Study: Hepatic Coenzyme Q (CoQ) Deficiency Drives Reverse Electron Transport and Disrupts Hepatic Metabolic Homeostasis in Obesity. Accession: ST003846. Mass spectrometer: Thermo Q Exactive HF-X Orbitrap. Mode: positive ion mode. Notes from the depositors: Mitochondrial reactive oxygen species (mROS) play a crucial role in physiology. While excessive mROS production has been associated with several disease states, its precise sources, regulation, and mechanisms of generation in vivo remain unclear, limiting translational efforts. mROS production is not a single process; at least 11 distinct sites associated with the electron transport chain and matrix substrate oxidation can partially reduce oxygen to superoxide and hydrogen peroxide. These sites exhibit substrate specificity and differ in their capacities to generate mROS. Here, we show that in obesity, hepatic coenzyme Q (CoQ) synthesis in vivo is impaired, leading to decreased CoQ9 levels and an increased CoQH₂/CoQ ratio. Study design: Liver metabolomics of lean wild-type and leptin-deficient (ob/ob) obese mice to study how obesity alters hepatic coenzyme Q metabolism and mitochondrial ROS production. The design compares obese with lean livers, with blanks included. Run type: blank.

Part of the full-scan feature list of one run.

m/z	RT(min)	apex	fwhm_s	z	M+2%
463.131	1.13	3.9e5	6	1	19
411.094	1.13	2.2e5	6	-	-
308.207	1.13	2.0e5	4	-	-
313.144	1.13	2.0e5	7	1	-
149.045	1.13	1.6e5	6	-	-
235.118	1.13	1.6e5	4	-	-
167.056	1.13	1.5e5	4	-	-
480.158	1.13	1.5e5	6	-	-
313.162	1.13	1.3e5	4	-	-
281.051	1.13	1.1e5	6	-	-
179.055	1.13	9.6e4	4	-	-
298.082	1.13	9.3e4	4	-	-
462.147	1.13	8.5e4	9	-	-
299.062	1.13	8.0e4	7	-	-
91.055	1.13	7.7e4	9	-	-
224.064	1.13	6.5e4	7	-	-
427.068	1.13	6.2e4	4	-	-
248.059	1.13	5.3e4	6	-	-
335.126	1.13	5.0e4	13	-	-
225.061	1.13	4.9e4	7	-	-
526.362	1.13	4.5e4	4	2	-
684.204	1.13	4.5e4	7	1	-
444.380	1.13	3.9e4	4	-	-
228.196	1.13	3.4e4	10	-	-
393.286	1.15	3.6e6	4	1	2
376.260	1.15	1.2e6	4	1	-
434.313	1.15	9.2e5	6	1	-
398.242	1.15	3.3e5	4	1	-
421.318	1.15	3.0e5	6	1	-
329.005	1.15	2.1e5	7	-	-
327.008	1.15	1.8e5	9	-	-
449.349	1.15	9.4e4	6	-	-
384.772	1.15	9.3e4	6	-	-
301.141	1.15	8.2e4	11	-	-
331.002	1.15	5.8e4	4	-	-
251.000	1.15	5.4e4	4	-	-
98.985	1.15	3.5e4	6	-	-
473.265	1.17	1.9e5	4	1	-
247.227	1.17	7.6e4	7	-	-
532.385	1.17	4.5e4	6	-	-
171.138	1.20	9.0e4	7	-	-
163.076	1.20	7.3e4	10	-	-
277.201	1.20	5.0e4	5	-	-
299.183	1.20	4.6e4	5	-	-
368.301	1.20	4.5e4	5	-	-
294.228	1.20	3.3e4	5	-	-
316.212	1.22	1.5e5	6	-	-
243.183	1.22	6.4e4	6	-	-
485.359	1.22	4.3e4	6	-	-
398.312	1.24	4.4e4	6	-	-
149.060	1.24	4.3e4	8	-	-
109.102	1.24	3.7e4	9	-	-
265.201	1.27	8.7e4	4	-	-
198.989	1.29	4.3e5	43	-	-
309.227	1.29	9.1e4	6	-	-
207.159	1.29	4.2e4	7	-	-
287.183	1.29	3.9e4	8	-	-
200.997	1.31	2.0e5	35	-	-
273.167	1.31	1.7e5	15	-	-
328.205	1.31	6.2e4	90	-	-
251.186	1.31	6.1e4	15	-	-
273.991	1.31	5.2e4	16	-	-
140.002	1.33	2.1e7	17	1	1
217.105	1.33	9.5e6	21	1	1
261.131	1.33	6.6e6	17	1	1
98.976	1.33	3.3e6	17	1	-
305.157	1.33	2.6e6	16	1	1
297.991	1.33	1.4e6	13	1	-
338.968	1.33	1.1e6	13	1	-
256.965	1.33	1.0e6	13	1	-
349.184	1.33	7.7e5	15	1	-
121.967	1.33	5.4e5	44	-	-
143.995	1.33	5.0e5	16	-	-
255.981	1.33	4.1e5	15	1	-
165.051	1.33	4.1e5	16	1	15
296.957	1.33	3.5e5	16	1	-
277.105	1.33	3.3e5	23	1	9
274.975	1.33	3.3e5	15	1	-
199.039	1.33	3.0e5	20	-	-
124.025	1.33	2.8e5	16	1	14
214.954	1.33	2.7e5	15	-	-
158.973	1.33	2.2e5	20	-	-
393.210	1.33	2.2e5	8	1	-
321.131	1.33	2.1e5	8	1	-
414.954	1.33	2.1e5	12	-	-
496.957	1.33	1.9e5	13	1	-
432.281	1.33	1.9e5	16	1	-
213.970	1.33	1.7e5	15	-	-
316.002	1.33	1.5e5	15	-	-
172.944	1.33	1.5e5	13	-	-
159.970	1.33	1.5e5	17	-	-
299.971	1.33	1.4e5	15	-	-
194.118	1.33	1.3e5	17	-	-
362.929	1.33	1.2e5	19	-	-
365.158	1.33	9.9e4	8	-	-
280.926	1.33	9.3e4	16	-	-
372.943	1.33	8.8e4	12	-	-
356.978	1.33	8.6e4	13	-	-
184.972	1.33	7.4e4	20	-	-
257.960	1.33	6.8e4	15	-	-
102.969	1.33	6.7e4	17	-	-
455.981	1.33	6.6e4	8	-	-
438.915	1.33	6.3e4	13	-	-
182.026	1.33	6.0e4	16	-	-
437.236	1.33	5.9e4	8	-	-
232.965	1.33	5.3e4	16	-	-
166.052	1.33	5.3e4	16	-	-
416.933	1.33	4.7e4	5	-	-
301.950	1.33	4.6e4	13	-	-
444.932	1.33	4.2e4	20	-	-
315.964	1.33	4.1e4	12	-	-
292.986	1.33	3.9e4	12	-	-
147.992	1.33	3.8e4	17	-	-
183.033	1.33	3.5e4	19	-	-
409.184	1.33	3.3e4	15	-	-
240.003	1.33	3.2e4	11	-	-
200.023	1.36	3.2e6	15	1	1
158.997	1.36	6.8e5	15	-	-
218.034	1.36	4.8e5	17	1	-
177.007	1.36	4.0e5	16	1	-
241.050	1.36	9.9e4	15	-	-
140.999	1.36	8.0e4	15	-	-
371.228	1.36	7.5e4	8	-	-
140.032	1.36	7.3e4	13	-	-
219.018	1.36	7.1e4	13	-	-
282.014	1.36	6.3e4	13	-	-
301.984	1.36	6.0e4	13	-	-
379.994	1.36	4.7e4	13	-	-
316.986	1.36	4.5e4	13	-	-
339.963	1.36	4.3e4	16	-	-
432.965	1.36	3.7e4	9	-	-
396.905	1.36	3.6e4	13	-	-
187.945	1.36	3.6e4	19	-	-
80.989	1.36	3.6e4	8	-	-
520.919	1.36	3.6e4	15	-	-
330.933	1.36	3.4e4	11	-	-
317.981	1.36	3.3e4	16	-	-
116.986	1.38	1.4e5	24	-	-
204.016	1.38	6.2e4	16	-	-
321.952	1.38	5.7e4	19	-	-
104.959	1.38	5.4e4	24	-	-
195.018	1.38	3.6e4	15	-	-
215.126	1.42	9.7e4	17	-	-
222.005	1.45	5.7e5	22	1	-
145.979	1.45	8.1e4	31	-	-
184.046	1.45	7.1e4	13	-	-
278.956	1.45	5.2e4	23	-	-
342.961	1.45	5.0e4	13	-	-
162.969	1.45	4.9e4	17	-	-
254.947	1.45	4.7e4	8	-	-
80.989	1.45	4.2e4	12	-	-
144.982	1.47	1.3e7	29	1	47
180.979	1.47	3.3e6	20	1	1
103.956	1.47	2.7e6	27	-	-
262.982	1.47	1.9e6	21	1	1
105.954	1.47	1.2e6	27	-	-
198.989	1.47	5.3e5	20	1	-
220.971	1.47	3.7e5	32	1	-
420.971	1.47	3.4e5	16	1	-
131.962	1.47	2.6e5	13	-	-
378.960	1.47	1.7e5	17	1	-
133.960	1.47	1.4e5	28	-	-
320.918	1.47	1.0e5	28	-	-
454.947	1.47	7.6e4	16	-	-
286.918	1.47	7.5e4	22	-	-
502.974	1.47	7.2e4	17	-	-
247.004	1.47	4.3e4	19	-	-
354.963	1.47	4.1e4	11	-	-
90.092	1.47	4.0e4	20	-	-
280.954	1.47	4.0e4	35	-	-
175.001	1.47	3.8e4	17	-	-
266.975	1.47	3.7e4	20	-	-
313.986	1.47	3.4e4	11	-	-
160.000	1.47	3.2e4	12	-	-
162.009	1.49	3.7e5	24	1	42
344.985	1.49	3.1e5	24	-	-
288.916	1.49	7.9e4	21	-	-
460.963	1.49	6.3e4	17	-	-
281.952	1.49	3.3e4	111	-	-
179.035	1.51	8.3e5	20	-	-
302.974	1.51	1.8e5	27	1	-
402.922	1.51	4.9e4	28	-	-
120.982	1.51	4.5e4	17	-	-
144.950	1.51	4.2e4	27	-	-
147.978	1.51	3.9e4	31	-	-
259.907	1.51	3.3e4	23	-	-
290.914	1.51	3.2e4	24	-	-
220.895	1.56	4.8e4	27	-	-
74.097	1.58	2.6e5	24	-	-
212.897	1.58	9.9e4	71	-	-
265.887	1.58	8.1e4	21	-	-
267.885	1.58	6.6e4	23	-	-
192.888	1.58	5.8e4	67	-	-
705.583	1.58	4.2e4	19	-	-
180.039	1.58	4.0e4	17	-	-
138.993	1.58	3.4e4	31	-	-
121.967	1.60	7.9e5	38	1	47
88.076	1.60	2.8e5	68	-	-
700.628	1.60	6.4e4	19	1	-
187.012	1.67	5.2e4	60	-	-
185.959	1.69	9.3e4	60	-	-
204.940	1.72	1.5e5	58	-	-
74.097	1.74	2.6e5	18	1	-
254.071	1.74	1.9e5	55	-	-
324.846	1.74	9.7e4	167	-	-
322.848	1.74	8.0e4	42	-	-
326.844	1.74	4.9e4	119	-	-
274.910	1.74	4.4e4	65	-	-
242.054	1.74	3.6e4	39	-	-
186.009	1.76	8.9e5	62	-	-
188.007	1.76	3.7e5	63	-	-
358.368	1.76	1.7e5	9	1	-
371.316	1.76	1.3e5	85	-	-
162.993	1.76	4.9e4	23	-	-
227.035	1.76	4.0e4	16	-	-
278.938	1.76	3.4e4	35	-	-
274.941	1.78	1.7e5	52	1	85
256.070	1.78	1.0e5	25	-	-
240.056	1.78	8.6e4	34	-	-
350.897	1.78	3.8e4	70	-	-
115.095	1.81	1.3e5	15	-	-
99.532	1.81	4.7e4	21	-	-
142.123	1.81	4.0e4	11	-	-
157.084	1.83	7.1e4	6	-	-
233.201	1.83	4.4e4	7	-	-
288.290	1.83	4.3e4	8	-	-
207.150	1.83	3.7e4	11	-	-
256.300	1.85	3.6e5	4	1	-
476.307	1.85	9.8e4	7	-	-
111.092	1.85	9.4e4	108	-	-
139.123	1.85	8.7e4	14	-	-
205.170	1.85	6.4e4	8	-	-
275.110	1.85	4.9e4	5	-	-
171.993	1.85	4.7e4	20	-	-
167.155	1.85	3.9e4	66	-	-
300.126	1.85	3.6e4	5	-	-
227.176	1.85	3.4e4	7	-	-
217.105	1.88	9.6e6	53	1	1
195.123	1.88	5.8e6	51	-	-
261.131	1.88	5.4e6	145	1	1
305.157	1.88	2.3e6	143	1	-
133.086	1.88	5.5e5	11	-	-
349.183	1.88	5.2e5	143	1	-
284.179	1.88	3.5e5	214	-	-
177.112	1.88	2.9e5	10	-	-
233.079	1.88	2.6e5	146	1	9
277.105	1.88	2.5e5	143	-	-
97.992	1.88	2.0e5	20	-	-
321.131	1.88	1.5e5	143	-	-
393.210	1.88	1.4e5	143	-	-
240.181	1.88	7.5e4	26	-	-
284.207	1.88	6.9e4	20	-	-
365.157	1.88	6.5e4	142	-	-
297.202	1.88	5.5e4	31	-	-
213.970	1.88	3.8e4	53	-	-
173.079	1.92	2.9e6	53	-	-
181.974	1.92	3.3e4	54	-	-
297.991	1.95	1.9e5	131	-	-
256.965	1.95	1.3e5	131	-	-
200.997	1.95	1.1e5	86	-	-
177.007	1.95	9.5e4	143	-	-
129.053	1.95	7.2e4	7	-	-
280.926	1.95	4.1e4	36	-	-
402.922	1.95	3.8e4	48	-	-
104.993	1.97	1.7e6	81	-	-
200.023	1.97	6.8e5	143	-	-
202.180	1.97	2.8e5	5	-	-
338.968	1.97	2.5e5	135	-	-
100.113	1.97	1.8e5	20	-	-
124.025	1.97	8.6e4	142	1	16
378.960	1.97	7.0e4	136	-	-
141.998	1.97	5.7e4	143	-	-
214.954	1.97	4.9e4	111	-	-
296.957	1.99	9.8e4	138	1	15
140.997	1.99	3.6e4	96	-	-
130.159	2.01	1.2e5	26	-	-
420.971	2.01	1.2e5	132	-	-
255.981	2.01	6.3e4	130	-	-
158.997	2.04	1.4e5	140	-	-
74.097	2.06	2.4e5	81	-	-
88.076	2.08	2.7e5	14	-	-
146.981	2.12	2.9e6	36	-	-
274.975	2.14	5.6e4	139	-	-
144.982	2.26	6.3e6	36	-	-
114.092	2.26	2.1e6	36	-	-
97.992	2.26	1.5e5	68	-	-
218.034	2.26	1.4e5	143	-	-
344.880	2.26	4.2e4	54	-	-
316.002	2.26	3.3e4	39	-	-
88.076	2.28	2.7e5	5	-	-
199.001	2.28	2.6e5	85	-	-
502.974	2.28	3.7e4	31	-	-
201.027	2.32	4.3e4	143	-	-
128.954	2.34	9.3e5	73	-	-
121.967	2.34	5.1e5	42	-	-
88.076	2.34	2.7e5	23	-	-
100.113	2.43	1.7e5	51	-	-
286.918	2.66	6.7e4	128	-	-
137.108	2.68	1.5e5	48	-	-
267.968	2.68	5.9e4	26	-	-
80.949	2.71	5.9e4	8	-	-
269.966	2.71	5.1e4	26	-	-
238.937	2.71	4.2e4	8	-	-
196.927	2.73	3.8e4	9	-	-
220.888	2.73	3.4e4	11	-	-
88.076	2.79	2.9e5	8	-	-
181.033	2.79	1.8e5	35	-	-
288.916	2.79	7.4e4	96	-	-
202.922	3.02	1.6e5	99	-	-
137.108	3.05	1.7e5	16	-	-
88.076	3.07	2.7e5	28	-	-
177.112	3.07	1.8e5	70	-	-
142.006	3.18	3.6e4	142	-	-
115.095	3.20	1.5e5	69	-	-
131.962	3.23	1.7e5	48	-	-
100.113	3.23	1.6e5	24	-	-
171.993	3.23	3.2e4	90	-	-
177.113	3.25	1.8e5	7	-	-
97.992	3.25	1.6e5	15	-	-
265.887	3.27	6.2e4	84	-	-
144.982	3.29	7.2e6	99	-	-
146.981	3.29	3.4e6	99	-	-
180.979	3.29	1.4e6	91	-	-
426.988	3.29	7.2e4	138	-	-
362.929	3.29	7.2e4	88	-	-
140.002	3.32	7.1e6	92	-	-
386.890	3.32	3.8e4	90	-	-
460.964	3.34	3.9e4	69	-	-
185.959	3.36	7.5e4	87	-	-
222.893	3.36	3.5e4	36	-	-
143.995	3.38	1.6e5	124	-	-
267.885	3.38	4.8e4	87	-	-
181.029	3.40	3.3e6	92	-	-
97.992	3.40	1.5e5	27	-	-
187.957	3.49	3.4e4	87	-	-
121.967	3.63	5.5e5	102	-	-
115.095	3.63	1.4e5	26	-	-
199.001	3.65	2.5e5	7	-	-
100.113	3.81	1.8e5	37	-	-
368.946	3.81	5.6e4	90	-	-
177.112	3.83	1.7e5	35	-	-
326.935	3.83	5.7e4	91	-	-
104.993	3.85	1.8e6	92	1	-
199.001	3.85	3.0e5	19	-	-
131.962	3.85	1.5e5	49	-	-
226.988	3.85	7.4e4	136	-	-
120.102	3.85	7.1e4	7	-	-
186.996	3.88	5.9e5	164	1	-
268.999	3.88	2.2e5	139	-	-
200.997	3.88	1.1e5	74	-	-
231.084	3.88	5.5e4	7	-	-
193.131	3.88	3.8e4	142	-	-
286.943	3.90	1.1e5	148	1	-
137.107	3.95	1.6e5	10	-	-
88.076	3.97	2.9e5	16	-	-
157.975	3.97	1.4e5	117	-	-
173.079	4.19	3.7e6	127	1	1
276.940	4.22	1.5e5	110	1	20
274.941	4.22	1.4e5	116	-	-
186.009	4.24	8.7e5	101	1	42
393.298	4.24	7.8e4	45	-	-
162.993	4.24	5.0e4	49	-	-
168.063	4.24	4.4e4	8	-	-
122.082	4.27	5.8e5	10	1	-
177.112	4.27	3.2e5	56	1	9
234.918	4.27	3.2e5	42	-	-
137.108	4.27	3.0e5	48	1	-
168.123	4.27	2.8e5	14	1	-
254.071	4.27	1.9e5	95	1	44
115.095	4.27	1.6e5	85	-	-
120.081	4.27	1.0e5	45	-	-
152.071	4.27	9.8e4	13	-	-
104.071	4.27	9.1e4	8	-	-
194.118	4.27	8.3e4	159	-	-
240.056	4.27	7.6e4	35	1	48
222.113	4.27	7.5e4	14	-	-
165.139	4.27	5.6e4	136	-	-
123.056	4.27	4.2e4	17	-	-
300.126	4.27	3.8e4	41	-	-
374.858	4.27	3.7e4	124	-	-
288.087	4.27	3.7e4	16	-	-
151.097	4.30	1.8e6	24	1	1
89.060	4.30	6.6e5	40	1	8
88.076	4.30	4.6e5	45	-	-
100.113	4.30	2.8e5	56	-	-
212.149	4.30	1.9e5	40	1	-
168.946	4.30	1.8e5	38	-	-
274.910	4.30	1.4e5	34	-	-
265.116	4.30	6.9e4	24	1	-
335.125	4.30	6.6e4	67	1	-
413.266	4.30	6.5e4	24	1	-
197.127	4.30	6.2e4	35	-	-
340.882	4.30	6.1e4	31	-	-
192.102	4.30	6.0e4	28	1	-
241.153	4.30	5.9e4	153	-	-
359.125	4.30	5.6e4	11	-	-
191.154	4.30	5.4e4	85	-	-
330.137	4.30	4.0e4	14	-	-
134.089	4.30	4.0e4	49	-	-
229.051	4.30	3.4e4	10	-	-
